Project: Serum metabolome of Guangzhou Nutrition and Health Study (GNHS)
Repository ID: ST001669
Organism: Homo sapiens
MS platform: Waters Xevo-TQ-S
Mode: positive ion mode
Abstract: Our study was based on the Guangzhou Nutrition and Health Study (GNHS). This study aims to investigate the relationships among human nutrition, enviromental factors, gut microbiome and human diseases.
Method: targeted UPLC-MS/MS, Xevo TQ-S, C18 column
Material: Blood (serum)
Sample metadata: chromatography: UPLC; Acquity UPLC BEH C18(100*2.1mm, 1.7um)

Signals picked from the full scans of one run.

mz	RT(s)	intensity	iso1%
423.300	424	1.8e4	-
323.000	428	7.3e3	-
423.300	432	4.0e4	-
190.000	434	2.3e5	-
323.000	435	1.5e5	-
459.200	436	9.6e1	-
423.300	441	4.0e3	-
323.000	442	1.2e4	-
423.300	445	1.4e4	-
323.000	450	2.4e4	-
286.000	454	5.6e5	-
426.300	455	2.6e4	-
423.300	455	9.7e3	-
286.000	461	1.3e4	-
323.000	463	4.0e3	-
459.200	466	1.5e5	-
426.300	468	2.1e7	-
423.300	468	2.9e6	-
423.300	475	2.4e4	-
423.300	486	7.9e3	-
286.000	488	8.3e4	-
426.300	489	1.6e4	-
426.300	496	4.1e3	-
426.300	503	1.3e4	-
323.000	514	3.8e3	-
426.300	518	1.4e3	-
459.200	520	4.9e3	-
323.000	529	3.8e3	-
323.000	534	6.0e3	-
